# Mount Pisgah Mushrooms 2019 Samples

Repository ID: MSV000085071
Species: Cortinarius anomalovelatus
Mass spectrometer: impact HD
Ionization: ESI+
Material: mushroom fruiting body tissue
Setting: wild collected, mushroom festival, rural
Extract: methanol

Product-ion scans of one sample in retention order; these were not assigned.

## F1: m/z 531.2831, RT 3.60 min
big peaks	531.2832
mid-size peaks	236.1339,512.3547
small peaks	176.0868,214.9995,307.1691,328.1804,338.1635,339.1729,340.1814

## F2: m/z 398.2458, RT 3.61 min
big peaks	226.1274,284.1524
mid-size peaks	180.1189,198.1307,227.1311,266.1401,285.1555
small peaks	156.0440,380.2152,396.2669

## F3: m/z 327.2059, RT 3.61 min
big peaks	105.0430,133.0764,145.0780,154.1001,187.1292,198.0212,245.1742,291.1818,314.0649,325.1874

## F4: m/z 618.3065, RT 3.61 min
big peaks	293.1990
mid-size peaks	179.0282,209.0995,275.1881,294.2030,299.1303,308.0802,453.2365,540.0040,616.3104

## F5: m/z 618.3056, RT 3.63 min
big peaks	293.1988
mid-size peaks	163.0900,177.0123,179.0283,209.0997,275.1874,294.2029,299.1307,308.0795,453.2368

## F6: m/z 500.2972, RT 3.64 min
big peaks	176.0865,190.0672,274.1667,500.2984
mid-size peaks	174.0713,194.0991,275.1704,276.1821,467.2508,498.2975

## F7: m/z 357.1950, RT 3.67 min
big peaks	144.0581,198.1672
mid-size peaks	105.0427,130.0983,137.0347,176.0867,224.0675,305.1820,338.1530,355.1835

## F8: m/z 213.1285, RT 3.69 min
big peaks	86.0302,98.0317,213.1290
mid-size peaks	70.0326,99.0347,105.0428,109.0731
small peaks	67.0226,81.0397,87.0354

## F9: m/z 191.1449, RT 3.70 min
big peaks	107.0228,148.0531,176.0874
mid-size peaks	105.0419,133.0299,146.0383
small peaks	91.0272,103.0273,131.0245,147.0564

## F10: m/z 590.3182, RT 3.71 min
big peaks	426.2447,458.2719
mid-size peaks	427.2478,459.2753,590.3182
small peaks	408.2334,428.2493,460.2778

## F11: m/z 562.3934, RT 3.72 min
big peaks	236.1337,512.3551
mid-size peaks	237.1366,390.2411,427.2479,434.2602,444.2906,494.3450,513.3588,562.3933

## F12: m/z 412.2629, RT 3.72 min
big peaks	240.1443,298.1532
mid-size peaks	241.1473,252.1450,299.1567,412.2628
small peaks	170.0605,185.0395,196.1147,366.2548

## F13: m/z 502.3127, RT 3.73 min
big peaks	176.0868
mid-size peaks	174.0705,177.0897,192.0833,194.0986,245.1747,291.1830,298.2043,484.3021,486.3177

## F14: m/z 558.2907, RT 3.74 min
big peaks	426.2445
mid-size peaks	408.2331,427.2476
small peaks	236.1338,380.2365,409.2364,428.2512,512.3555,558.2908

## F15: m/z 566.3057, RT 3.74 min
big peaks	402.2320,434.2593
mid-size peaks	236.1335,276.1211,384.2211,403.2350,435.2621,513.3582
small peaks	237.1370,320.1494

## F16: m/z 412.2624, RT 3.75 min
big peaks	240.1442
mid-size peaks	241.1477,412.2632
small peaks	170.0602,196.1136,238.1283,322.1082,347.2343,366.2545,392.2336

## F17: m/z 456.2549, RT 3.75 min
big peaks	284.1364,438.2432
mid-size peaks	220.1169,238.1271,285.1404,300.1677,439.2471,456.2555
small peaks	130.0256,282.1570

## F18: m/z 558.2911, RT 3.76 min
big peaks	408.2334,426.2440
mid-size peaks	176.0866,236.1337,390.2412,409.2365,427.2478,512.3552
small peaks	194.0989,494.3453

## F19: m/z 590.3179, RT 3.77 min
big peaks	458.2718
mid-size peaks	426.2449,440.2617,459.2737,590.3172
small peaks	122.0458,176.0871,441.2626,460.2772,587.3630

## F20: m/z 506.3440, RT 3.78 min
big peaks	176.0866,370.2294
mid-size peaks	288.1836,298.2046,314.2000,352.2184,371.2331,470.3214,486.3177,504.3266

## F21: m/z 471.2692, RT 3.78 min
big peaks	214.1627,225.1098,281.1418,471.2688
mid-size peaks	136.0379,144.0572,253.1069,279.1247,311.1533,413.2260

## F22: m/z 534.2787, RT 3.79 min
big peaks	402.2319
mid-size peaks	384.2206,403.2352
small peaks	176.0868,236.1334,385.2240,404.2380,532.3311

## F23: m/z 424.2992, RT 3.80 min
big peaks	144.0574,252.1811,284.1516,424.2983
mid-size peaks	196.1144,212.1105,256.1400
small peaks	206.1722,253.1839,406.2864

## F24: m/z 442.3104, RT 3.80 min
big peaks	198.1668
mid-size peaks	139.0877,199.1705,209.0996,214.0691,244.1755,425.2144,440.2384,442.3104
small peaks	293.1982

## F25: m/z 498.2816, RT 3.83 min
big peaks	270.1719
mid-size peaks	176.0868,200.0887,271.1758,284.1522,498.2843
small peaks	272.1863,466.2877,484.3033,496.2650

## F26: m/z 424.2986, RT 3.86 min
big peaks	252.1812,424.2996
mid-size peaks	196.1147,206.1726,253.1849
small peaks	150.1058,264.1814,266.1613,310.1903,406.2878

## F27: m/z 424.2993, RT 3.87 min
big peaks	252.1813,424.2994
mid-size peaks	196.1145,206.1725,253.1846
small peaks	138.1037,150.1051,182.0971,266.1607,406.2886

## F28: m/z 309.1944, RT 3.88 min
big peaks	177.0708
mid-size peaks	95.0203,107.0224,149.0729,151.0897,175.0910,178.0738,193.1032,205.1038,245.1750

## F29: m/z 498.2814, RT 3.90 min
big peaks	270.1720,498.2816
mid-size peaks	271.1754
small peaks	199.0804,200.0885,272.1783

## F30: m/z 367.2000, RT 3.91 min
big peaks	367.1998
mid-size peaks	105.0424,119.0597,121.0748,133.0770,144.0576,197.1144,253.1814,365.0973,365.2197

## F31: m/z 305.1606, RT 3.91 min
big peaks	95.0561,107.0586,131.0611,133.0761,144.0590,147.0952,176.0859,177.0704,229.1069,250.1745

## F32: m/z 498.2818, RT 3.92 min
big peaks	270.1721,498.2816
mid-size peaks	271.1752
small peaks	176.0867,199.0813,200.0884,272.1798,484.3008,496.3021

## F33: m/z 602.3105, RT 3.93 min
big peaks	162.0003,179.0284,277.2030
mid-size peaks	155.0666,157.0638,233.0435,295.2149,370.2331,455.2523,473.2640

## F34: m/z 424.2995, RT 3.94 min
big peaks	222.1317,240.1442,254.1609,264.1815,310.1902,424.2974
mid-size peaks	194.0993,208.1520,286.1507,311.1918

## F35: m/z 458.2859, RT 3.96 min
big peaks	439.2782,458.2859
mid-size peaks	144.0576,273.1512,291.1620,298.1677,309.1744,344.1762,440.2802,456.2783

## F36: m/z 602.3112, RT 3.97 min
big peaks	176.0864,258.1201,364.2777,599.3690,600.3486
mid-size peaks	179.0268,194.0981,230.1243,307.2265,353.2205

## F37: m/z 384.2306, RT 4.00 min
big peaks	366.2191
mid-size peaks	210.1306,212.1117,228.1436,367.2217,384.2291
small peaks	140.0479,270.1241,320.2122,348.2077

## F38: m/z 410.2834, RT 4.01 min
big peaks	101.0330,105.0429,111.0543,118.0605,157.0639,163.0905,194.0979,238.1643,408.2708,410.2781

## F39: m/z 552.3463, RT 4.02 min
big peaks	465.2779
mid-size peaks	176.0864,449.2812,466.2801,493.2744,552.3417
small peaks	184.0541,467.2852,494.2770,550.3235

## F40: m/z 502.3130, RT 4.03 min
big peaks	186.0719,344.1760,484.3013
mid-size peaks	175.0788,176.0862,187.0790,240.1441,345.1797,485.3049
small peaks	499.3212

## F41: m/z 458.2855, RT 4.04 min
big peaks	286.1672,298.1682,344.1758,458.2845
mid-size peaks	228.0857,287.1716,299.1722,326.1650,345.1791
small peaks	280.1576

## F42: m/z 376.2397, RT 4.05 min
big peaks	246.0973
mid-size peaks	177.0705,186.0716,228.0855,247.1012,376.2391
small peaks	107.0222,200.0883,202.1043,344.2119

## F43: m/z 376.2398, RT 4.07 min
big peaks	246.0977
mid-size peaks	177.0703,186.0722,200.0883,228.0860,247.1006,376.2392
small peaks	105.0427,107.0214,176.0875

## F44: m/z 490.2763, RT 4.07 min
big peaks	472.2646
mid-size peaks	144.0579,176.0865,212.1103,318.1586,376.2039,452.3105,470.3239,473.2671,490.2747

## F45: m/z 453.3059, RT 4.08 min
big peaks	144.0574,310.2263
mid-size peaks	138.1037,311.2297,438.2433,453.3062
small peaks	145.0605,300.1693,435.3281,439.2466

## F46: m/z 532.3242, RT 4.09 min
big peaks	516.3287
mid-size peaks	175.0785,176.0860,190.0672,236.1335,344.2125,484.3017,517.3327
small peaks	202.0680,532.3242

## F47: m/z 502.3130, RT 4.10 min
big peaks	176.0870,240.1433,484.3017,500.2994
mid-size peaks	193.1031,202.0675,291.1834,344.1769,485.3037,499.3163

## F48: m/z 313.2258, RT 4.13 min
big peaks	141.1039,147.0573
mid-size peaks	81.0389,91.0249,93.0406,105.0426,119.0598,133.0770,147.0939,277.2027

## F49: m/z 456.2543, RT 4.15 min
big peaks	284.1366,438.2432
mid-size peaks	238.1283,240.1441,282.1569,285.1402,300.1689,439.2470,456.2545
small peaks	325.2141

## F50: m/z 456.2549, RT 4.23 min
big peaks	284.1365
mid-size peaks	166.1023,230.1207,238.0925,238.1280,240.1439,252.1083,270.1206,285.1397,316.1290

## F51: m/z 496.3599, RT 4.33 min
big peaks	236.1336,496.3590
mid-size peaks	237.1373,478.3479
small peaks	144.0786,271.1884,309.2297,325.2026,394.2867,479.3509

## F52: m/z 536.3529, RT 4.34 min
big peaks	447.2667,449.2823
mid-size peaks	431.2717,433.2865,448.2704,450.2859,459.2677,536.3547
small peaks	184.0537,477.2791

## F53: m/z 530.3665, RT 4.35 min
big peaks	236.1336
mid-size peaks	237.1373,290.1478,442.2747,496.3596,512.3547
small peaks	401.2701,424.2646,443.2788,497.3631

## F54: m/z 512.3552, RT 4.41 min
big peaks	236.1338,512.3556
mid-size peaks	237.1374,494.3445
small peaks	144.0791,495.3477,496.3595

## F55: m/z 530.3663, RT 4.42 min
big peaks	236.1336,442.2750
mid-size peaks	237.1368,402.2417,443.2782,496.3597,497.3629,512.3548
small peaks	424.2637,494.3441

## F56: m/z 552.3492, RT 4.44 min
big peaks	337.1523,424.2242
mid-size peaks	182.0587,236.1333,312.1305,321.1566,338.1552,365.1485,465.2768,552.3490

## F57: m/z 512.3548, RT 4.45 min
big peaks	236.1335,512.3548
mid-size peaks	494.3437
small peaks	144.0787,204.0475,237.1363,394.2881,495.3463,496.3593,497.3606

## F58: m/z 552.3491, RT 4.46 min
big peaks	337.1530,424.2233
mid-size peaks	144.0572,182.0599,299.1216,312.1304,321.1565,365.1490,410.2611,465.2770

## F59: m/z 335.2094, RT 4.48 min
big peaks	333.1928,335.2082
mid-size peaks	186.0720
small peaks	109.0753,119.0604,144.0581,246.1692,274.1656,287.2045,315.2024

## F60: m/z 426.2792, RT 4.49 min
big peaks	408.2675
mid-size peaks	254.1614,270.1922,362.2602,409.2711,426.2782
small peaks	157.0777,206.1727,252.1815,407.2881
